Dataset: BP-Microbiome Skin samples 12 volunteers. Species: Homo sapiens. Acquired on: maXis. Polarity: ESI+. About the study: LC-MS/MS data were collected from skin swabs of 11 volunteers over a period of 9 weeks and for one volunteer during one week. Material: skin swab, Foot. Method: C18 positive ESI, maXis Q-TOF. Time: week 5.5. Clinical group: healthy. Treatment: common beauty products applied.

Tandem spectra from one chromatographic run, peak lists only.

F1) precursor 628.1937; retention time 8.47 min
125.0967 | 401 / 151.0747 | 307 / 179.0733 | 270 / 182.1053 | 307 / 183.1047 | 349 / 188.9776 | 297 / 194.1501 | 276 / 207.0495 | 276 / 223.0663 | 999 / 225.0382 | 536 / 240.1475 | 297 / 255.2258 | 265 / 261.2153 | 265 / 265.1789 | 270 / 267.1021 | 265 / 278.1499 | 286 / 279.1654 | 281 / 284.8539 | 276 / 285.0076 | 500 / 286.0126 | 494 / 293.1708 | 265 / 297.0777 | 270 / 309.1736 | 302 / 345.2086 | 276 / 347.1430 | 291 / 355.0721 | 848 / 356.0667 | 536 / 369.3436 | 297 / 371.1030 | 323 / 372.1005 | 343 / 423.3014 | 281 / 475.3854 | 312 / 497.1890 | 265 / 590.4412 | 312 / 595.4458 | 380 / 626.4561 | 281

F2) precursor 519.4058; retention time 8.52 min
82.0344 | 329 / 90.9803 | 259 / 97.1021 | 329 / 115.1108 | 525 / 116.1276 | 335 / 117.0912 | 449 / 117.1084 | 335 / 132.9882 | 272 / 173.1529 | 999 / 175.1287 | 424 / 185.1300 | 455 / 186.0457 | 373 / 189.1142 | 272 / 199.0586 | 322 / 214.1508 | 272 / 216.0937 | 411 / 233.1658 | 310 / 241.1991 | 417 / 243.1727 | 436 / 267.0955 | 341 / 291.7225 | 348 / 324.8022 | 354 / 326.9446 | 316 / 347.1688 | 360 / 389.2419 | 259 / 405.3322 | 354 / 407.3198 | 348 / 411.3660 | 322 / 429.8336 | 322 / 449.3336 | 335 / 460.1100 | 398 / 471.3024 | 259 / 501.3242 | 259 / 511.3756 | 259

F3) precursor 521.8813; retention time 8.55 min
80.9522 | 575 / 81.0302 | 879 / 101.0934 | 512 / 103.0759 | 551 / 115.1115 | 736 / 117.0952 | 575 / 173.1535 | 999 / 176.1352 | 400 / 185.8831 | 392 / 191.1728 | 480 / 209.1140 | 440 / 214.1570 | 432 / 221.1167 | 368 / 243.1697 | 432 / 272.1976 | 567 / 275.1476 | 440 / 289.2356 | 344 / 305.9799 | 456 / 330.2382 | 464 / 355.7178 | 408 / 369.2595 | 344 / 373.7655 | 472 / 382.3319 | 352 / 439.1152 | 496 / 452.3523 | 392 / 471.3412 | 448 / 479.3899 | 416 / 489.3432 | 376 / 513.3781 | 408 / 519.2502 | 376 / 520.3698 | 344

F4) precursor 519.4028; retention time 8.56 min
115.1106 | 644 / 117.0940 | 782 / 128.0645 | 413 / 133.1006 | 688 / 157.1378 | 326 / 173.1529 | 999 / 175.1340 | 355 / 214.1543 | 413 / 216.9190 | 348 / 230.2819 | 311 / 231.9774 | 304 / 233.1719 | 463 / 242.1262 | 297 / 243.1759 | 695 / 244.1690 | 261 / 251.1830 | 268 / 252.8746 | 442 / 258.1750 | 268 / 284.2569 | 282 / 301.9077 | 282 / 313.2623 | 275 / 326.9158 | 398 / 346.3914 | 311 / 405.3122 | 297 / 443.3034 | 282 / 481.3984 | 470 / 482.3586 | 304 / 510.8841 | 297 / 514.8655 | 319 / 516.3506 | 297 / 517.3268 | 275 / 517.3856 | 427

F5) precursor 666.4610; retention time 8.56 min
121.1002 | 350 / 140.0675 | 331 / 142.0958 | 414 / 151.0781 | 324 / 173.1534 | 350 / 175.1314 | 312 / 179.1025 | 312 / 183.0589 | 363 / 183.1046 | 261 / 199.1764 | 369 / 211.2439 | 369 / 227.1313 | 331 / 243.1697 | 401 / 284.2870 | 433 / 329.1950 | 255 / 331.2794 | 337 / 377.2093 | 267 / 379.2545 | 382 / 387.2715 | 286 / 410.2337 | 274 / 411.2410 | 274 / 453.3760 | 369 / 458.4229 | 286 / 477.3377 | 293 / 478.3502 | 261 / 483.0181 | 305 / 485.0737 | 343 / 486.3706 | 286 / 505.3568 | 305 / 506.3710 | 255 / 551.3318 | 471 / 555.8736 | 286 / 599.4177 | 299 / 628.4658 | 299 / 662.4427 | 375 / 666.4681 | 999

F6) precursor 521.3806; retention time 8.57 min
99.0789 | 156 / 118.0764 | 185 / 131.1105 | 220 / 150.0356 | 132 / 169.0554 | 176 / 174.1411 | 188 / 175.1394 | 212 / 179.1505 | 185 / 199.0923 | 153 / 205.1944 | 170 / 209.1169 | 182 / 209.1573 | 132 / 214.1538 | 179 / 231.1956 | 156 / 239.0951 | 165 / 251.1328 | 215 / 265.1433 | 129 / 314.2699 | 135 / 341.2972 | 129 / 379.2470 | 135 / 381.3291 | 194 / 389.2656 | 138 / 415.7646 | 141 / 423.3465 | 132 / 448.3111 | 229 / 465.3486 | 132 / 475.7843 | 147 / 479.4033 | 132 / 484.3912 | 150 / 503.3964 | 185 / 507.4052 | 153 / 513.3693 | 156 / 514.8703 | 170 / 519.3660 | 241 / 519.3828 | 314 / 521.3856 | 999

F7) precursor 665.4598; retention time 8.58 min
99.0413 | 348 / 101.1015 | 342 / 109.0992 | 309 / 125.0923 | 277 / 128.1501 | 406 / 145.1141 | 509 / 166.1294 | 380 / 169.0994 | 290 / 171.0177 | 342 / 173.1195 | 322 / 175.1304 | 354 / 186.8493 | 303 / 205.1346 | 425 / 215.1771 | 284 / 227.2003 | 458 / 255.2291 | 367 / 256.2240 | 329 / 291.1186 | 406 / 359.2323 | 303 / 385.1621 | 361 / 387.2326 | 380 / 425.3654 | 354 / 453.7277 | 354 / 469.3583 | 367 / 499.8923 | 316 / 521.3273 | 284 / 599.4290 | 638 / 621.4005 | 483 / 639.2366 | 445 / 661.6964 | 516 / 662.4443 | 354 / 662.4880 | 335 / 663.4670 | 793 / 663.5385 | 297 / 663.8202 | 412 / 665.4644 | 999

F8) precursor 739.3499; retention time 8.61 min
127.1461 | 177 / 160.9787 | 222 / 165.0881 | 184 / 167.1044 | 218 / 168.0359 | 194 / 173.1534 | 164 / 203.0527 | 201 / 215.1275 | 136 / 227.1313 | 218 / 245.1640 | 235 / 249.1801 | 157 / 255.1177 | 252 / 286.1369 | 177 / 397.3712 | 191 / 405.2282 | 140 / 409.7829 | 177 / 502.8878 | 215 / 507.3512 | 188 / 550.3801 | 150 / 553.3923 | 177 / 584.3607 | 164 / 599.4239 | 999 / 599.4709 | 177 / 600.4337 | 331 / 601.4344 | 290 / 601.4962 | 201 / 602.4620 | 133 / 622.4154 | 157 / 679.3573 | 136 / 679.4506 | 208 / 692.3309 | 136 / 705.6278 | 140 / 721.5428 | 177 / 736.5154 | 140 / 737.5813 | 283 / 739.3402 | 290

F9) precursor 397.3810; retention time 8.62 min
91.0523 | 133 / 99.1145 | 420 / 127.0698 | 100 / 147.1156 | 999 / 148.9732 | 366 / 161.1337 | 746 / 168.0332 | 300 / 168.1053 | 280 / 173.1350 | 300 / 176.0796 | 213 / 179.1795 | 300 / 181.1112 | 113 / 190.9046 | 440 / 201.1647 | 313 / 203.1744 | 273 / 215.1856 | 246 / 221.2289 | 553 / 236.9785 | 253 / 236.9999 | 313 / 238.9841 | 633 / 257.2266 | 306 / 261.2567 | 200 / 272.2433 | 260 / 278.0169 | 306 / 306.1745 | 260 / 326.2617 | 133 / 328.3152 | 293 / 351.8363 | 353 / 372.2103 | 220 / 373.2158 | 313 / 381.3438 | 266 / 395.1112 | 333 / 397.3776 | 972

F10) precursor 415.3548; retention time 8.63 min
107.9682 | 263 / 123.1169 | 319 / 141.0880 | 241 / 175.1155 | 52 / 175.1497 | 237 / 183.1152 | 151 / 184.8906 | 228 / 189.1277 | 190 / 189.1605 | 267 / 193.1954 | 228 / 214.1690 | 224 / 247.1693 | 164 / 267.2057 | 177 / 285.2160 | 224 / 289.2455 | 134 / 339.1992 | 159 / 346.8685 | 134 / 396.4044 | 73 / 396.4321 | 142 / 397.2400 | 60 / 397.3406 | 190 / 397.4262 | 138 / 398.4295 | 237 / 413.2774 | 211 / 415.3584 | 999

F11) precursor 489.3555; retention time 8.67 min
101.0696 | 579 / 123.1147 | 218 / 136.1175 | 411 / 148.0384 | 479 / 184.8953 | 411 / 209.0884 | 311 / 213.1466 | 487 / 226.9518 | 277 / 227.1315 | 344 / 249.0737 | 403 / 269.8285 | 285 / 280.8721 | 604 / 301.2866 | 361 / 305.1324 | 269 / 312.8198 | 353 / 314.8166 | 269 / 361.1893 | 453 / 361.7462 | 285 / 362.2001 | 386 / 363.7984 | 437 / 374.9005 | 353 / 381.8416 | 546 / 402.8351 | 411 / 413.2555 | 285 / 417.2579 | 428 / 426.7977 | 378 / 473.3183 | 999 / 474.3331 | 193 / 474.6838 | 260 / 479.2947 | 319 / 486.3360 | 285 / 487.3273 | 386 / 487.3581 | 378 / 487.3932 | 361 / 487.8058 | 336 / 489.3533 | 630

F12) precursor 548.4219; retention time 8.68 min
101.0936 | 500 / 109.0681 | 472 / 115.0759 | 638 / 115.1117 | 611 / 117.0913 | 537 / 120.9910 | 509 / 173.1533 | 684 / 174.1622 | 462 / 175.1369 | 444 / 185.1387 | 462 / 214.1578 | 481 / 269.7142 | 546 / 270.2173 | 500 / 272.7098 | 721 / 279.2254 | 592 / 295.2269 | 518 / 299.3677 | 426 / 327.2865 | 435 / 338.8229 | 500 / 356.7801 | 453 / 385.8649 | 564 / 403.1144 | 500 / 449.3179 | 453 / 489.3525 | 453 / 492.3739 | 500 / 500.3682 | 472 / 505.2225 | 462 / 528.8941 | 426 / 529.4108 | 490 / 532.2735 | 490 / 537.5010 | 555 / 537.9804 | 462 / 539.9249 | 555 / 540.9137 | 462 / 542.4091 | 999 / 548.4143 | 426

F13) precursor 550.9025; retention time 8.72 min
99.0832 | 201 / 115.1098 | 859 / 117.0942 | 254 / 124.1314 | 209 / 150.1355 | 205 / 161.0898 | 201 / 166.1268 | 216 / 173.1524 | 999 / 174.1567 | 444 / 175.1308 | 338 / 185.1305 | 201 / 202.8603 | 258 / 209.0768 | 235 / 214.1526 | 292 / 217.0856 | 243 / 233.1730 | 198 / 243.1776 | 391 / 272.1961 | 220 / 275.2170 | 232 / 279.2186 | 220 / 280.6888 | 205 / 291.2306 | 198 / 293.1845 | 213 / 386.7986 | 228 / 445.3444 | 205 / 458.7595 | 254 / 487.3403 | 277 / 537.9987 | 251 / 539.8923 | 224 / 540.9214 | 213 / 542.3762 | 319 / 542.4045 | 334 / 543.3928 | 235 / 544.8214 | 216 / 548.4631 | 616 / 550.9045 | 482

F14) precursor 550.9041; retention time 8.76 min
76.0754 | 296 / 99.0802 | 553 / 101.0955 | 262 / 115.1135 | 999 / 132.9859 | 325 / 173.1526 | 786 / 175.1276 | 257 / 187.1537 | 242 / 214.1576 | 262 / 214.8400 | 242 / 231.1950 | 276 / 249.2021 | 267 / 262.1896 | 286 / 269.7238 | 296 / 270.7205 | 247 / 289.2310 | 369 / 290.2271 | 276 / 299.2539 | 276 / 301.2173 | 432 / 305.0036 | 247 / 347.2675 | 349 / 366.1984 | 310 / 382.8168 | 281 / 451.2368 | 257 / 479.7252 | 310 / 509.4130 | 301 / 529.5064 | 301 / 533.4478 | 247 / 539.8951 | 252 / 540.9211 | 301 / 541.8785 | 252 / 542.8925 | 582 / 548.4555 | 267 / 548.9120 | 252 / 550.9002 | 553

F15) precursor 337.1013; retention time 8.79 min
99.0452 | 412 / 111.1162 | 305 / 156.1376 | 244 / 163.9050 | 359 / 168.0875 | 412 / 170.0442 | 488 / 192.8752 | 244 / 200.9507 | 320 / 216.0352 | 381 / 291.2507 | 214 / 335.3043 | 168 / 337.1018 | 999

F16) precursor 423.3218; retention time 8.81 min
107.0901 | 428 / 146.9807 | 200 / 165.0088 | 158 / 184.8931 | 209 / 189.0047 | 190 / 205.0119 | 112 / 205.9124 | 112 / 213.0418 | 209 / 233.8857 | 177 / 242.8398 | 237 / 270.8348 | 177 / 279.0555 | 177 / 280.1192 | 88 / 312.7561 | 190 / 349.9336 | 172 / 398.7274 | 177 / 403.3893 | 190 / 408.3032 | 116 / 409.2839 | 274 / 418.0861 | 112 / 421.2177 | 60 / 421.3197 | 251 / 423.3261 | 999

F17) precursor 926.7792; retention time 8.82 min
81.8777 | 500 / 98.1057 | 353 / 115.1149 | 434 / 128.1545 | 320 / 142.1621 | 282 / 155.1034 | 358 / 169.1975 | 299 / 177.1153 | 266 / 208.2065 | 478 / 236.9572 | 353 / 249.9054 | 282 / 250.9101 | 348 / 256.9594 | 271 / 283.2646 | 293 / 284.2568 | 310 / 299.9488 | 266 / 341.9289 | 315 / 371.3787 | 271 / 393.9545 | 293 / 441.8813 | 266 / 456.8534 | 326 / 467.3702 | 331 / 485.2180 | 304 / 500.6699 | 271 / 503.7795 | 342 / 608.4537 | 380 / 677.9587 | 348 / 686.4324 | 293 / 789.9748 | 337 / 798.4961 | 331 / 876.6561 | 277 / 905.6927 | 271 / 922.0093 | 586 / 923.0110 | 999 / 923.9971 | 429 / 924.2009 | 299

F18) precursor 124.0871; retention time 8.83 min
76.0285 | 12 / 124.0868 | 999

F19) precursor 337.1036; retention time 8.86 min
135.1146 | 258 / 180.9719 | 97 / 190.9004 | 311 / 193.9641 | 177 / 221.9418 | 220 / 224.9013 | 279 / 224.9460 | 64 / 285.1922 | 156 / 303.1720 | 344 / 313.1846 | 86 / 318.7749 | 134 / 337.1035 | 999

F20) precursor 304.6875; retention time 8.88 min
80.9503 | 410 / 98.9620 | 288 / 107.0879 | 371 / 113.0607 | 474 / 116.9720 | 640 / 139.9873 | 999 / 162.9213 | 365 / 163.9124 | 365 / 175.1153 | 442 / 182.8892 | 314 / 188.0546 | 96 / 188.9334 | 77 / 199.1452 | 340 / 242.8780 | 333 / 256.8825 | 435 / 259.0473 | 314 / 271.0243 | 160 / 271.0603 | 166 / 279.9060 | 237 / 281.9084 | 384 / 285.2057 | 186 / 285.8103 | 320 / 293.1770 | 378 / 294.6766 | 314 / 301.0857 | 211 / 302.8301 | 371

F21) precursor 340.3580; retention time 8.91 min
130.9965 | 186 / 153.1290 | 178 / 181.1326 | 77 / 184.8922 | 121 / 190.9830 | 267 / 226.9483 | 170 / 249.2143 | 247 / 263.1720 | 182 / 337.1081 | 61 / 338.3416 | 368 / 340.3589 | 999

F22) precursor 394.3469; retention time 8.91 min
97.1001 | 196 / 133.0821 | 115 / 151.1136 | 58 / 158.9672 | 173 / 163.1447 | 156 / 171.1266 | 190 / 179.0890 | 152 / 185.1707 | 102 / 199.0303 | 122 / 205.0829 | 220 / 220.1037 | 129 / 226.9512 | 122 / 231.1573 | 176 / 283.9382 | 115 / 289.7121 | 152 / 315.0416 | 20 / 322.2380 | 51 / 322.2630 | 183 / 323.2701 | 176 / 333.1741 | 135 / 349.8515 | 163 / 371.1217 | 139 / 372.2025 | 68 / 376.3098 | 81 / 377.3247 | 200 / 384.7987 | 149 / 394.3460 | 999

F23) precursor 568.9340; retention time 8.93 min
86.0967 | 171 / 90.9858 | 192 / 109.0699 | 197 / 116.0779 | 197 / 117.0942 | 230 / 121.1175 | 197 / 168.0589 | 215 / 173.1192 | 197 / 175.1575 | 168 / 177.0886 | 224 / 185.0841 | 212 / 209.1195 | 177 / 213.1606 | 177 / 214.1544 | 209 / 216.1079 | 165 / 249.2080 | 183 / 250.2520 | 197 / 268.2657 | 177 / 272.2005 | 183 / 280.2620 | 755 / 291.2774 | 171 / 292.2214 | 192 / 301.7173 | 206 / 310.3154 | 168 / 314.2692 | 401 / 314.3433 | 200 / 315.2737 | 295 / 330.2630 | 180 / 429.2808 | 171 / 474.9382 | 171 / 534.4843 | 286 / 535.4941 | 253 / 552.4984 | 999 / 553.5001 | 209 / 565.3855 | 171 / 566.3786 | 171

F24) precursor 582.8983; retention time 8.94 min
81.0325 | 169 / 115.1139 | 431 / 117.0899 | 206 / 173.1501 | 220 / 174.1670 | 161 / 175.1496 | 177 / 185.1342 | 346 / 213.1084 | 137 / 214.1517 | 155 / 231.1900 | 166 / 234.1743 | 161 / 237.1528 | 137 / 242.1939 | 161 / 243.1761 | 158 / 248.8723 | 171 / 272.1982 | 335 / 273.1886 | 153 / 280.2581 | 155 / 291.2096 | 137 / 301.2168 | 292 / 312.2321 | 153 / 412.8545 | 139 / 516.1150 | 153 / 550.4912 | 147 / 551.7700 | 187 / 563.3779 | 137 / 565.6030 | 139 / 571.4025 | 161 / 571.8989 | 166 / 579.9264 | 276 / 580.4187 | 214 / 581.3707 | 177 / 582.9052 | 999

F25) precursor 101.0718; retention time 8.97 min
101.0724 | 999

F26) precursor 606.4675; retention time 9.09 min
101.0914 | 250 / 115.1125 | 999 / 117.0914 | 703 / 137.0652 | 229 / 173.1545 | 868 / 175.1341 | 229 / 186.8899 | 220 / 214.1589 | 271 / 231.1949 | 364 / 233.1754 | 220 / 235.1796 | 220 / 243.1666 | 229 / 245.1266 | 275 / 253.2287 | 245 / 257.1666 | 262 / 269.7189 | 275 / 270.2267 | 224 / 272.1922 | 394 / 298.7417 | 309 / 298.8173 | 229 / 301.2173 | 262 / 311.2252 | 229 / 319.1874 | 233 / 326.9265 | 241 / 327.7671 | 262 / 347.1910 | 229 / 347.2947 | 245 / 349.2572 | 292 / 397.2641 | 288 / 468.8155 | 279 / 472.3171 | 300 / 479.7904 | 309 / 539.9181 | 279 / 597.9672 | 288 / 598.4534 | 262 / 600.9112 | 224

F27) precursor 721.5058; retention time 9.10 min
108.0840 | 522 / 151.1577 | 468 / 182.8921 | 387 / 203.1065 | 387 / 216.9243 | 423 / 227.1282 | 450 / 227.1852 | 405 / 233.1718 | 468 / 255.2273 | 954 / 269.2473 | 387 / 282.8275 | 405 / 283.2717 | 999 / 284.8135 | 405 / 309.2819 | 396 / 312.3098 | 432 / 358.8177 | 603 / 359.9445 | 621 / 361.2242 | 396 / 383.1396 | 414 / 393.0318 | 414 / 397.2482 | 612 / 407.3037 | 477 / 411.3578 | 603 / 429.3844 | 378 / 430.1014 | 495 / 439.2068 | 396 / 471.0219 | 486 / 476.9121 | 459 / 524.6639 | 513 / 573.4362 | 405 / 587.3969 | 522 / 650.5646 | 450 / 687.5582 | 396 / 718.4808 | 504 / 719.4978 | 414 / 719.6909 | 531

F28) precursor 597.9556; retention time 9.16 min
101.0954 | 414 / 115.1104 | 423 / 117.0547 | 612 / 118.0936 | 612 / 164.9170 | 441 / 173.1325 | 423 / 173.1561 | 558 / 174.1541 | 432 / 175.1371 | 477 / 185.1250 | 576 / 191.1508 | 603 / 214.1600 | 738 / 226.9455 | 513 / 243.1784 | 468 / 261.7134 | 477 / 262.1928 | 567 / 269.1397 | 477 / 284.8176 | 558 / 289.2379 | 612 / 290.2203 | 729 / 291.2134 | 999 / 301.2207 | 441 / 302.2048 | 540 / 317.1754 | 477 / 318.1831 | 513 / 338.2922 | 468 / 353.8120 | 504 / 361.8026 | 549 / 391.3312 | 450 / 403.0701 | 450 / 481.3768 | 468 / 488.3323 | 423 / 563.5018 | 459 / 576.5013 | 486 / 595.5142 | 441 / 596.4023 | 603

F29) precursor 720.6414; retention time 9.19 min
108.0862 | 281 / 117.0944 | 316 / 149.0585 | 304 / 152.1470 | 203 / 173.1484 | 234 / 175.1343 | 265 / 184.9764 | 219 / 243.9456 | 191 / 248.2524 | 180 / 255.2318 | 207 / 269.2402 | 324 / 276.7495 | 226 / 280.2162 | 207 / 283.2644 | 999 / 297.2808 | 316 / 304.8096 | 187 / 348.8789 | 250 / 350.3694 | 191 / 361.7047 | 254 / 363.0140 | 187 / 368.9047 | 211 / 388.2859 | 203 / 397.9385 | 238 / 415.3880 | 183 / 417.2986 | 219 / 436.0634 | 250 / 446.7133 | 183 / 505.3298 | 250 / 588.8680 | 222 / 657.6733 | 187 / 663.4775 | 297 / 684.5390 | 261 / 717.5049 | 265 / 717.6561 | 195 / 718.4957 | 343 / 720.6363 | 418

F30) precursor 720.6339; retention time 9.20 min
99.0828 | 274 / 99.1184 | 256 / 117.0944 | 492 / 125.0322 | 265 / 157.1403 | 246 / 162.1334 | 256 / 175.1367 | 228 / 216.9186 | 246 / 255.2283 | 567 / 269.2458 | 497 / 270.2465 | 228 / 272.1747 | 251 / 282.8209 | 274 / 283.2625 | 669 / 284.2693 | 451 / 302.0874 | 251 / 304.8267 | 321 / 310.2827 | 316 / 382.9025 | 251 / 385.7357 | 228 / 389.2459 | 265 / 393.7575 | 274 / 428.2977 | 228 / 514.7890 | 265 / 514.8702 | 325 / 518.7070 | 237 / 556.7599 | 223 / 593.4980 | 251 / 594.8936 | 246 / 651.5337 | 242 / 678.4044 | 228 / 688.4188 | 232 / 703.4698 | 358 / 703.6227 | 223 / 718.5022 | 265 / 720.6396 | 999

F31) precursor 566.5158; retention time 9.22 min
80.9487 | 363 / 83.0494 | 356 / 95.0853 | 349 / 98.0605 | 363 / 126.0769 | 370 / 133.0869 | 356 / 171.1365 | 452 / 205.1032 | 370 / 210.0869 | 424 / 237.2328 | 329 / 243.8523 | 342 / 252.2302 | 356 / 255.2480 | 376 / 262.2505 | 335 / 266.2483 | 322 / 271.8764 | 349 / 272.2567 | 479 / 277.2654 | 301 / 279.1986 | 404 / 280.2607 | 876 / 281.2618 | 329 / 284.8170 | 294 / 285.8143 | 363 / 328.2865 | 363 / 352.8480 | 376 / 362.9190 | 287 / 488.7675 | 363 / 508.4041 | 287 / 509.4087 | 342 / 537.5190 | 315 / 548.4928 | 349 / 548.5629 | 349 / 548.6234 | 356 / 556.9147 | 438 / 564.4793 | 363 / 566.5093 | 999

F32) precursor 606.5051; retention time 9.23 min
99.0799 | 204 / 117.0869 | 225 / 158.1236 | 180 / 163.1144 | 138 / 173.1524 | 332 / 175.0814 | 145 / 177.0968 | 214 / 184.8923 | 266 / 203.1632 | 197 / 219.2200 | 204 / 245.1297 | 225 / 256.8447 | 225 / 264.8680 | 152 / 268.9505 | 176 / 269.2440 | 159 / 285.8208 | 145 / 301.2242 | 176 / 303.8936 | 176 / 312.9776 | 145 / 330.2417 | 156 / 335.0748 | 173 / 347.2909 | 228 / 353.8044 | 142 / 365.1528 | 159 / 365.2821 | 162 / 374.3421 | 152 / 383.2330 | 162 / 411.3597 | 152 / 429.3678 | 156 / 445.7090 | 169 / 446.2758 | 145 / 470.7284 | 149 / 563.7329 | 166 / 591.3445 | 162 / 603.4047 | 152 / 606.5047 | 999

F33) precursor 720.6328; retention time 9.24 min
99.0808 | 166 / 133.0822 | 204 / 133.0982 | 204 / 141.1069 | 146 / 145.1260 | 141 / 157.1253 | 129 / 163.1119 | 126 / 190.8980 | 164 / 220.1157 | 161 / 225.1194 | 123 / 228.1900 | 169 / 235.1308 | 144 / 250.1758 | 126 / 255.2292 | 873 / 256.2332 | 347 / 263.1884 | 123 / 269.2467 | 135 / 271.1228 | 187 / 282.8174 | 149 / 283.2637 | 591 / 284.2661 | 368 / 295.0901 | 121 / 298.8584 | 149 / 306.2164 | 161 / 401.7487 | 149 / 403.3055 | 158 / 404.7320 | 132 / 426.7971 | 123 / 486.6862 | 123 / 505.3470 | 126 / 540.7267 | 161 / 577.4896 | 161 / 715.4785 | 146 / 717.8361 | 207 / 718.4966 | 135 / 720.6350 | 999

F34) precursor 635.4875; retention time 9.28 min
80.9467 | 320 / 81.0308 | 482 / 101.0993 | 379 / 115.1135 | 704 / 115.8467 | 300 / 117.0930 | 344 / 128.8349 | 399 / 166.9166 | 330 / 173.1531 | 999 / 175.1346 | 841 / 205.1911 | 300 / 214.1544 | 625 / 215.1505 | 280 / 233.1734 | 492 / 234.1896 | 300 / 241.2203 | 340 / 269.7201 | 541 / 270.2185 | 280 / 298.7345 | 310 / 307.7451 | 350 / 330.2269 | 280 / 413.3878 | 384 / 414.3787 | 335 / 416.3234 | 276 / 418.2767 | 335 / 469.7364 | 285 / 476.8246 | 369 / 478.3495 | 300 / 481.3979 | 305 / 576.4969 | 487 / 577.4938 | 497 / 599.6635 | 276 / 631.7983 | 271 / 633.4284 | 344 / 633.4684 | 310 / 635.4916 | 428

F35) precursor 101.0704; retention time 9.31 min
101.0714 | 999

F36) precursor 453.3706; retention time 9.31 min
123.1144 | 392 / 133.0820 | 285 / 137.1314 | 471 / 158.9719 | 314 / 159.1199 | 385 / 163.1497 | 385 / 177.0119 | 364 / 177.1627 | 328 / 179.1847 | 457 / 180.1786 | 300 / 199.1508 | 335 / 203.1771 | 478 / 213.1606 | 214 / 215.1708 | 214 / 216.9211 | 328 / 217.2345 | 342 / 242.8378 | 86 / 245.2196 | 364 / 256.2139 | 293 / 262.1892 | 435 / 269.2240 | 207 / 272.9685 | 428 / 283.1080 | 178 / 286.8127 | 150 / 315.2674 | 528 / 337.9078 | 400 / 352.3546 | 300 / 385.2978 | 357 / 393.3572 | 999 / 393.9145 | 100 / 394.3576 | 307 / 406.7496 | 150 / 410.7647 | 300 / 435.3526 | 243 / 451.8612 | 157 / 453.3684 | 978

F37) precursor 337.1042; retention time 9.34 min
139.0365 | 153 / 167.9225 | 115 / 174.1305 | 23 / 190.9035 | 168 / 208.9128 | 130 / 233.0018 | 84 / 242.8443 | 168 / 335.1476 | 165 / 337.1057 | 999

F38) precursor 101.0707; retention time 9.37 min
101.0714 | 999

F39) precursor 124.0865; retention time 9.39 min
123.0894 | 118 / 123.9646 | 113 / 124.0344 | 125 / 124.0867 | 999

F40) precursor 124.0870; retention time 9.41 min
106.9503 | 52 / 124.0878 | 999
